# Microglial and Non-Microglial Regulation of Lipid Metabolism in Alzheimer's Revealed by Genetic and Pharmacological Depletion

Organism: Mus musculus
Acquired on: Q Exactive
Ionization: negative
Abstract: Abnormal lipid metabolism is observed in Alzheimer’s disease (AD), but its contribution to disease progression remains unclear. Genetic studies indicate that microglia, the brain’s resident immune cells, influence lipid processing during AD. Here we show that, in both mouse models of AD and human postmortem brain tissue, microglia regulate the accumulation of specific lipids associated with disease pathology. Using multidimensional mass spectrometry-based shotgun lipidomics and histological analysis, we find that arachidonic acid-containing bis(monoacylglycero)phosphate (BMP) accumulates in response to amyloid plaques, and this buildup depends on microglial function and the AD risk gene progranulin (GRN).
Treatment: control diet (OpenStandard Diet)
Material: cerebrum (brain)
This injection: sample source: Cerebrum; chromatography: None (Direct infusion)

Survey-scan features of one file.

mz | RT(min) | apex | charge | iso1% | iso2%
809.515 | 0.05 | 4.4e4 | - | - | -
797.528 | 0.05 | 3.9e4 | - | - | -
661.544 | 0.05 | 3.9e4 | - | - | -
821.514 | 0.05 | 3.6e4 | - | - | -
723.494 | 0.05 | 3.5e4 | - | - | -
784.546 | 0.05 | 3.4e4 | - | - | -
817.532 | 0.05 | 3.2e4 | - | - | -
721.500 | 0.05 | 3.1e4 | - | - | -
879.603 | 0.05 | 3.1e4 | - | - | -
905.617 | 0.05 | 3.0e4 | - | - | -
886.939 | 0.05 | 2.9e4 | - | - | -
834.484 | 0.05 | 2.8e4 | - | - | -
674.482 | 0.05 | 2.8e4 | - | - | -
872.922 | 0.05 | 2.8e4 | - | - | -
740.382 | 0.06 | 3.1e4 | - | - | -
797.546 | 0.06 | 2.9e4 | - | - | -
866.501 | 0.06 | 2.8e4 | - | - | -
739.000 | 0.06 | 2.8e4 | - | - | -
904.926 | 0.07 | 4.7e4 | - | - | -
723.454 | 0.07 | 3.3e4 | - | - | -
657.531 | 0.07 | 2.7e4 | - | - | -
868.559 | 0.07 | 2.5e4 | - | - | -
705.432 | 0.08 | 3.1e4 | - | - | -
611.283 | 0.08 | 2.7e4 | - | - | -
802.556 | 0.08 | 2.4e4 | - | - | -
620.943 | 0.09 | 4.0e4 | - | - | -
970.918 | 0.09 | 2.7e4 | - | - | -
619.398 | 0.09 | 2.2e4 | - | - | -
670.941 | 0.10 | 3.7e4 | - | - | -
891.640 | 0.10 | 3.6e4 | - | - | -
726.438 | 0.10 | 2.6e4 | - | - | -
755.941 | 0.11 | 3.3e4 | - | - | -
694.355 | 0.11 | 3.3e4 | - | - | -
786.927 | 0.11 | 3.2e4 | - | - | -
855.934 | 0.11 | 3.0e4 | - | - | -
665.349 | 0.11 | 2.9e4 | - | - | -
840.562 | 0.11 | 2.9e4 | - | - | -
721.518 | 0.11 | 2.8e4 | - | - | -
724.447 | 0.11 | 2.7e4 | - | - | -
600.973 | 0.11 | 2.2e4 | - | - | -
987.916 | 0.12 | 3.2e4 | - | - | -
639.297 | 0.12 | 3.2e4 | - | - | -
726.960 | 0.12 | 2.7e4 | - | - | -
820.559 | 0.12 | 2.4e4 | - | - | -
812.536 | 0.14 | 2.5e4 | - | - | -
667.321 | 0.14 | 2.3e4 | - | - | -
737.993 | 0.15 | 2.3e4 | - | - | -
842.525 | 0.17 | 2.6e4 | - | - | -
750.498 | 0.23 | 2.4e4 | - | - | -
901.541 | 0.43 | 3.0e4 | - | - | -
740.424 | 0.43 | 2.4e4 | - | - | -
749.493 | 0.53 | 2.6e4 | - | - | -
761.992 | 0.75 | 2.3e4 | - | - | -
741.941 | 0.86 | 3.5e4 | - | - | -
608.951 | 0.87 | 4.5e4 | - | - | -
658.948 | 0.87 | 2.5e4 | - | - | -
676.945 | 0.90 | 7.0e4 | - | - | -
691.944 | 0.90 | 4.7e4 | - | - | -
791.937 | 0.90 | 3.3e4 | - | - | -
850.520 | 0.90 | 3.2e4 | - | - | -
992.415 | 0.90 | 3.2e4 | - | - | -
857.929 | 0.90 | 2.7e4 | - | - | -
792.933 | 0.90 | 1.6e5 | - | - | -
558.953 | 0.90 | 5.9e4 | - | - | -
859.930 | 0.90 | 4.5e4 | - | - | -
595.913 | 0.90 | 2.8e4 | - | - | -
593.951 | 0.90 | 2.4e4 | - | - | -
774.937 | 0.93 | 2.9e4 | - | - | -
809.934 | 0.94 | 7.3e4 | - | - | -
759.432 | 0.95 | 3.7e4 | - | - | -
554.951 | 0.95 | 3.0e4 | - | - | -
791.927 | 0.95 | 2.4e4 | - | - | -
643.445 | 0.96 | 8.9e4 | - | - | -
809.429 | 0.96 | 3.9e4 | - | - | -
575.954 | 0.96 | 2.8e4 | - | - | -
941.916 | 0.98 | 6.6e4 | - | - | -
943.424 | 0.98 | 2.9e4 | - | - | -
924.919 | 0.98 | 2.5e4 | - | - | -
893.426 | 0.99 | 3.4e4 | - | - | -
811.895 | 1.00 | 2.6e4 | - | - | -
891.920 | 1.06 | 5.9e4 | - | - | -
909.423 | 1.06 | 4.7e4 | 2 | 76 | -
751.436 | 1.06 | 2.8e4 | - | - | -
975.918 | 1.07 | 8.3e4 | - | - | -
972.831 | 1.10 | 2.7e4 | - | - | -
576.951 | 1.11 | 1.7e5 | - | - | -
808.928 | 1.11 | 1.1e5 | - | - | -
726.437 | 1.11 | 6.1e4 | - | - | -
959.419 | 1.11 | 4.9e4 | 2 | 69 | -
976.420 | 1.11 | 3.4e4 | - | - | -
933.920 | 1.11 | 3.0e4 | - | - | -
942.922 | 1.11 | 6.9e4 | - | - | -
992.919 | 1.12 | 7.0e4 | - | - | -
591.949 | 1.12 | 4.6e4 | - | - | -
926.424 | 1.12 | 4.2e4 | - | - | -
942.418 | 1.12 | 2.8e4 | - | - | -
791.926 | 1.12 | 2.4e4 | - | - | -
892.926 | 1.13 | 9.5e4 | - | - | -
726.942 | 1.13 | 5.0e4 | - | - | -
767.935 | 1.13 | 4.9e4 | - | - | -
900.922 | 1.13 | 3.3e4 | - | - | -
974.913 | 1.13 | 3.0e4 | - | - | -
668.443 | 1.13 | 2.7e4 | - | - | -
743.438 | 1.14 | 7.0e4 | - | - | -
876.427 | 1.16 | 5.3e4 | - | - | -
908.921 | 1.20 | 1.1e5 | - | - | -
841.924 | 1.22 | 4.9e4 | - | - | -
954.924 | 1.22 | 3.7e4 | - | - | -
840.932 | 1.22 | 3.3e4 | - | - | -
728.902 | 1.22 | 2.6e4 | - | - | -
692.940 | 1.23 | 2.7e5 | - | - | -
709.941 | 1.23 | 1.5e5 | - | - | -
875.925 | 1.23 | 1.4e5 | - | - | -
759.937 | 1.23 | 1.2e5 | - | - | -
925.922 | 1.23 | 1.1e5 | - | - | -
958.917 | 1.23 | 1.1e5 | - | - | -
693.443 | 1.23 | 8.7e4 | - | - | -
826.431 | 1.23 | 6.8e4 | - | - | -
890.929 | 1.23 | 5.7e4 | - | - | -
850.926 | 1.23 | 4.2e4 | - | - | -
780.948 | 1.23 | 4.1e4 | - | - | -
641.946 | 1.23 | 4.0e4 | - | - | -
643.946 | 1.23 | 2.4e4 | - | - | -
775.932 | 1.24 | 1.8e5 | - | - | -
750.933 | 1.24 | 5.3e4 | - | - | -
684.942 | 1.24 | 4.7e4 | - | - | -
867.928 | 1.24 | 2.6e4 | - | - | -
990.921 | 1.25 | 4.1e4 | - | - | -
817.932 | 1.25 | 4.1e4 | - | - | -
892.422 | 1.25 | 2.6e4 | - | - | -
950.919 | 1.26 | 2.7e4 | - | - | -
678.905 | 1.27 | 2.6e4 | - | - | -
810.436 | 1.32 | 2.6e4 | - | - | -
660.446 | 1.33 | 7.0e4 | - | - | -
842.930 | 1.34 | 1.2e5 | - | - | -
776.434 | 1.34 | 7.5e4 | - | - | -
991.913 | 1.34 | 6.2e4 | - | - | -
635.447 | 1.34 | 2.6e4 | - | - | -
906.923 | 1.34 | 2.6e4 | - | - | -
825.929 | 1.35 | 1.7e5 | - | - | -
560.452 | 1.35 | 9.2e4 | - | - | -
956.920 | 1.35 | 5.5e4 | - | - | -
710.443 | 1.35 | 4.8e4 | - | - | -
568.437 | 1.35 | 3.6e4 | - | - | -
568.449 | 1.35 | 3.4e4 | - | - | -
601.950 | 1.35 | 3.1e4 | - | - | -
717.938 | 1.36 | 6.2e4 | - | - | -
859.426 | 1.36 | 4.2e4 | - | - | -
597.426 | 1.36 | 3.1e4 | 1 | 47 | -
576.446 | 1.37 | 4.1e4 | - | - | -
783.929 | 1.38 | 3.4e4 | - | - | -
742.937 | 1.38 | 2.1e5 | 1 | 8 | -
625.942 | 1.38 | 1.8e5 | 1 | 57 | -
575.945 | 1.38 | 1.5e5 | - | - | -
592.946 | 1.39 | 3.7e5 | - | - | -
659.944 | 1.39 | 2.1e5 | - | - | -
567.948 | 1.39 | 1.0e5 | - | - | -
610.449 | 1.39 | 8.6e4 | - | - | -
708.933 | 1.39 | 8.1e4 | - | - | -
800.930 | 1.39 | 4.6e4 | - | - | -
843.431 | 1.39 | 4.2e4 | - | - | -
824.937 | 1.39 | 3.6e4 | - | - | -
760.439 | 1.39 | 3.4e4 | - | - | -
551.953 | 1.39 | 3.3e4 | - | - | -
618.446 | 1.39 | 2.9e4 | - | - | -
922.917 | 1.39 | 2.7e4 | - | - | -
559.951 | 1.40 | 3.8e5 | - | - | -
584.949 | 1.40 | 9.5e4 | - | - | -
650.940 | 1.40 | 5.1e4 | 2 | 41 | -
734.938 | 1.42 | 3.1e4 | - | - | -
983.916 | 1.42 | 2.6e4 | - | - | -
627.450 | 1.43 | 3.0e4 | - | - | -
883.923 | 1.44 | 3.3e4 | - | - | -
966.915 | 1.44 | 2.5e4 | - | - | -
593.448 | 1.46 | 8.7e4 | - | - | -
725.935 | 1.47 | 1.9e5 | - | - | -
634.946 | 1.47 | 6.4e4 | - | - | -
581.431 | 1.47 | 3.1e4 | - | - | -
642.943 | 1.48 | 3.2e5 | - | - | -
609.947 | 1.48 | 3.0e5 | - | - | -
617.945 | 1.48 | 9.5e4 | - | - | -
700.937 | 1.48 | 6.1e4 | - | - | -
628.909 | 1.48 | 2.4e4 | - | - | -
577.453 | 1.51 | 4.3e4 | - | - | -
565.436 | 1.52 | 3.1e5 | 1 | 38 | 32
675.939 | 1.52 | 2.0e5 | - | - | -
626.443 | 1.52 | 5.5e4 | - | - | -
600.944 | 1.52 | 5.2e4 | - | - | -
833.927 | 1.52 | 3.5e4 | 1 | 31 | -
585.451 | 1.52 | 3.0e4 | - | - | -
957.922 | 1.52 | 2.5e4 | - | - | -
676.440 | 1.52 | 6.2e4 | 1 | 39 | -
658.937 | 1.52 | 5.0e4 | - | - | -
573.375 | 1.77 | 6.9e5 | 1 | 31 | 30
601.407 | 1.77 | 6.7e5 | 1 | 33 | 33
617.402 | 1.77 | 6.0e5 | - | - | -
557.380 | 1.77 | 5.6e5 | 1 | 35 | 37
675.939 | 1.77 | 3.2e5 | 1 | 35 | -
742.938 | 1.77 | 3.0e5 | - | - | -
729.527 | 1.77 | 2.9e5 | 1 | 38 | -
725.936 | 1.77 | 2.8e5 | 1 | 18 | -
575.946 | 1.77 | 2.4e5 | - | - | -
775.933 | 1.77 | 2.1e5 | - | - | -
685.500 | 1.77 | 2.1e5 | 1 | 39 | 33
709.941 | 1.77 | 2.0e5 | 1 | 12 | -
817.579 | 1.77 | 1.8e5 | 1 | 48 | 35
825.929 | 1.77 | 1.8e5 | - | - | -
861.605 | 1.77 | 1.3e5 | 1 | 54 | 27
581.292 | 1.77 | 1.2e5 | 1 | 23 | 33
625.318 | 1.77 | 1.2e5 | - | - | -
808.929 | 1.77 | 1.2e5 | 1 | 75 | -
758.932 | 1.77 | 1.2e5 | - | - | -
579.409 | 1.77 | 1.2e5 | 1 | 23 | -
693.442 | 1.77 | 1.2e5 | - | - | -
875.926 | 1.77 | 1.1e5 | - | - | -
774.556 | 1.77 | 1.1e5 | - | - | -
708.935 | 1.77 | 1.0e5 | - | - | -
589.370 | 1.77 | 1.0e5 | 1 | 34 | 29
717.939 | 1.77 | 9.9e4 | - | - | -
905.631 | 1.77 | 9.0e4 | 1 | 59 | 34
726.438 | 1.77 | 8.8e4 | 2 | 58 | -
925.923 | 1.77 | 8.6e4 | - | - | -
743.439 | 1.77 | 8.5e4 | - | - | -
676.441 | 1.77 | 8.5e4 | 2 | 132 | -
908.922 | 1.77 | 8.4e4 | - | - | -
575.232 | 1.77 | 7.7e4 | 1 | 35 | -
567.533 | 1.77 | 7.6e4 | - | - | -
595.272 | 1.77 | 7.3e4 | - | - | -
603.389 | 1.77 | 6.7e4 | 1 | 33 | -
626.444 | 1.77 | 6.6e4 | - | - | -
658.938 | 1.77 | 6.6e4 | - | - | -
975.918 | 1.77 | 6.2e4 | - | - | -
750.934 | 1.77 | 6.0e4 | - | - | -
633.396 | 1.77 | 5.9e4 | - | - | -
826.431 | 1.77 | 5.8e4 | - | - | -
620.402 | 1.77 | 5.6e4 | - | - | -
859.427 | 1.77 | 5.6e4 | - | - | -
800.931 | 1.77 | 5.5e4 | - | - | -
585.377 | 1.77 | 5.2e4 | - | - | -
683.324 | 1.77 | 5.2e4 | - | - | -
559.194 | 1.77 | 4.8e4 | - | - | -
631.419 | 1.77 | 4.5e4 | - | - | -
708.454 | 1.77 | 4.5e4 | - | - | -
743.505 | 1.77 | 4.1e4 | - | - | -
627.315 | 1.77 | 4.0e4 | - | - | -
721.449 | 1.77 | 3.9e4 | - | - | -
559.323 | 1.77 | 3.8e4 | - | - | -
699.478 | 1.77 | 3.8e4 | - | - | -
776.552 | 1.77 | 3.8e4 | - | - | -
587.355 | 1.77 | 3.7e4 | - | - | -
655.120 | 1.77 | 3.6e4 | - | - | -
802.311 | 1.77 | 3.5e4 | - | - | -
817.932 | 1.77 | 3.5e4 | - | - | -
675.407 | 1.77 | 3.4e4 | - | - | -
653.213 | 1.77 | 3.3e4 | - | - | -
685.282 | 1.77 | 3.2e4 | - | - | -
831.557 | 1.77 | 2.9e4 | - | - | -
561.189 | 1.77 | 2.9e4 | - | - | -
703.474 | 1.77 | 2.8e4 | - | - | -
791.490 | 1.77 | 2.6e4 | - | - | -
559.951 | 1.78 | 7.1e5 | - | - | -
592.947 | 1.78 | 6.5e5 | - | - | -
642.944 | 1.78 | 5.6e5 | - | - | -
609.948 | 1.78 | 5.2e5 | - | - | -
692.940 | 1.78 | 4.3e5 | - | - | -
920.923 | 1.78 | 3.6e5 | 1 | 22 | 11
659.945 | 1.78 | 3.5e5 | - | - | -
559.295 | 1.78 | 2.9e5 | 1 | 28 | -
986.914 | 1.78 | 2.8e5 | 1 | 20 | -
576.952 | 1.78 | 2.6e5 | - | - | -
792.934 | 1.78 | 2.3e5 | - | - | -
854.931 | 1.78 | 2.1e5 | 1 | 18 | 61
954.925 | 1.78 | 1.9e5 | - | - | -
584.949 | 1.78 | 1.9e5 | - | - | -
560.452 | 1.78 | 1.8e5 | - | - | -
820.930 | 1.78 | 1.8e5 | - | - | -
593.449 | 1.78 | 1.8e5 | - | - | -
567.949 | 1.78 | 1.7e5 | - | - | -
667.942 | 1.78 | 1.7e5 | - | - | -
643.445 | 1.78 | 1.7e5 | - | - | -
790.936 | 1.78 | 1.6e5 | 1 | 16 | -
617.945 | 1.78 | 1.6e5 | - | - | -
626.948 | 1.78 | 1.5e5 | - | - | -
842.930 | 1.78 | 1.5e5 | - | - | -
610.449 | 1.78 | 1.5e5 | - | - | -
759.937 | 1.78 | 1.4e5 | - | - | -
641.474 | 1.78 | 1.3e5 | 1 | 35 | 29
858.925 | 1.78 | 1.3e5 | - | - | -
634.946 | 1.78 | 1.3e5 | - | - | -
754.938 | 1.78 | 1.3e5 | - | - | -
660.446 | 1.78 | 1.2e5 | - | - | -
890.929 | 1.78 | 1.0e5 | - | - | -
886.921 | 1.78 | 9.7e4 | - | - | -
650.941 | 1.78 | 9.4e4 | - | - | -
776.434 | 1.78 | 9.4e4 | - | - | -
700.938 | 1.78 | 9.3e4 | - | - | -
740.939 | 1.78 | 8.9e4 | - | - | -
870.925 | 1.78 | 8.8e4 | - | - | -
684.943 | 1.78 | 8.1e4 | - | - | -
956.920 | 1.78 | 8.0e4 | - | - | -
970.916 | 1.78 | 7.7e4 | - | - | -
567.373 | 1.78 | 7.5e4 | 1 | 28 | -
720.937 | 1.78 | 7.5e4 | - | - | -
793.435 | 1.78 | 7.4e4 | - | - | -
990.922 | 1.78 | 7.1e4 | 1 | 58 | -
600.945 | 1.78 | 7.0e4 | 1 | 58 | -
767.935 | 1.78 | 6.8e4 | - | - | -
710.443 | 1.78 | 6.7e4 | - | - | -
639.299 | 1.78 | 6.7e4 | - | - | -
641.946 | 1.78 | 6.4e4 | - | - | -
804.935 | 1.78 | 6.2e4 | - | - | -
551.246 | 1.78 | 6.1e4 | - | - | -
591.950 | 1.78 | 5.9e4 | - | - | -
558.954 | 1.78 | 5.9e4 | - | - | -
904.926 | 1.78 | 5.6e4 | - | - | -
840.932 | 1.78 | 5.5e4 | - | - | -
691.945 | 1.78 | 5.5e4 | - | - | -
577.454 | 1.78 | 5.4e4 | - | - | -
576.447 | 1.78 | 5.4e4 | - | - | -
843.432 | 1.78 | 5.3e4 | - | - | -
788.940 | 1.78 | 5.1e4 | - | - | -
824.937 | 1.78 | 5.1e4 | - | - | -
949.657 | 1.78 | 5.0e4 | 1 | 60 | -
551.378 | 1.78 | 5.0e4 | - | - | -
891.919 | 1.78 | 4.8e4 | - | - | -
936.916 | 1.78 | 4.8e4 | - | - | -
618.447 | 1.78 | 4.7e4 | - | - | -
571.360 | 1.78 | 4.7e4 | - | - | -
597.447 | 1.78 | 4.5e4 | - | - | -
568.450 | 1.78 | 4.4e4 | - | - | -
906.924 | 1.78 | 4.3e4 | - | - | -
727.350 | 1.78 | 3.9e4 | - | - | -
909.424 | 1.78 | 3.7e4 | - | - | -
888.933 | 1.78 | 3.3e4 | - | - | -
673.464 | 1.78 | 3.3e4 | - | - | -
585.450 | 1.78 | 3.1e4 | - | - | -
774.940 | 1.78 | 3.1e4 | - | - | -
579.178 | 1.78 | 3.1e4 | - | - | -
607.359 | 1.78 | 2.9e4 | - | - | -
597.229 | 1.78 | 2.8e4 | - | - | -
654.945 | 1.80 | 4.8e4 | - | - | -
771.375 | 1.80 | 2.7e4 | - | - | -
611.094 | 1.81 | 8.8e5 | 1 | 34 | 30
621.122 | 1.81 | 3.7e4 | - | - | -
614.336 | 1.81 | 2.8e4 | - | - | -
675.939 | 2.07 | 1.6e5 | - | - | -
640.946 | 2.07 | 5.8e4 | - | - | -
726.437 | 2.07 | 5.4e4 | - | - | -
891.920 | 2.07 | 5.3e4 | - | - | -
647.347 | 2.07 | 5.1e4 | - | - | -
700.937 | 2.07 | 5.0e4 | - | - | -
750.933 | 2.07 | 4.0e4 | - | - | -
626.443 | 2.07 | 3.9e4 | - | - | -
926.424 | 2.07 | 3.8e4 | - | - | -
608.951 | 2.07 | 3.4e4 | - | - | -
579.408 | 2.07 | 2.8e4 | - | - | -
597.426 | 2.07 | 2.8e4 | - | - | -
783.929 | 2.07 | 2.5e4 | - | - | -
667.942 | 2.07 | 6.7e4 | - | - | -
941.917 | 2.07 | 5.5e4 | - | - | -
660.446 | 2.07 | 5.0e4 | - | - | -
959.419 | 2.07 | 3.4e4 | 2 | 74 | -
759.432 | 2.07 | 3.4e4 | - | - | -
906.924 | 2.07 | 3.1e4 | - | - | -
735.399 | 2.07 | 2.7e4 | - | - | -
597.447 | 2.07 | 2.6e4 | - | - | -
950.919 | 2.07 | 2.6e4 | - | - | -
943.424 | 2.07 | 2.5e4 | - | - | -
791.927 | 2.07 | 2.4e4 | - | - | -
893.426 | 2.08 | 2.9e4 | - | - | -
650.941 | 2.10 | 5.0e4 | - | - | -
674.948 | 2.10 | 4.4e4 | - | - | -
974.912 | 2.10 | 2.9e4 | - | - | -
642.943 | 2.11 | 2.4e5 | - | - | -
775.932 | 2.11 | 1.5e5 | - | - | -
690.942 | 2.11 | 1.4e5 | - | - | -
792.933 | 2.11 | 1.3e5 | - | - | -
624.951 | 2.11 | 1.3e5 | - | - | -
625.942 | 2.11 | 1.3e5 | - | - | -
575.945 | 2.11 | 1.2e5 | - | - | -
858.924 | 2.11 | 1.1e5 | 1 | 44 | -
590.949 | 2.11 | 9.2e4 | - | - | -
856.927 | 2.11 | 8.9e4 | - | - | -
593.448 | 2.11 | 8.3e4 | - | - | -
724.944 | 2.11 | 7.5e4 | - | - | -
617.945 | 2.11 | 7.1e4 | 2 | 47 | -
567.948 | 2.11 | 6.9e4 | - | - | -
717.938 | 2.11 | 6.3e4 | - | - | -
708.934 | 2.11 | 5.4e4 | - | - | -
776.434 | 2.11 | 4.9e4 | - | - | -
800.930 | 2.11 | 4.9e4 | - | - | -
809.429 | 2.11 | 4.3e4 | 2 | 145 | -
738.498 | 2.11 | 4.0e4 | - | - | -
850.926 | 2.11 | 3.8e4 | - | - | -
843.431 | 2.11 | 3.6e4 | - | - | -
658.937 | 2.11 | 3.5e4 | - | - | -
576.446 | 2.11 | 3.4e4 | - | - | -
933.920 | 2.11 | 3.4e4 | - | - | -
656.941 | 2.11 | 3.4e4 | - | - | -
710.444 | 2.11 | 3.3e4 | - | - | -
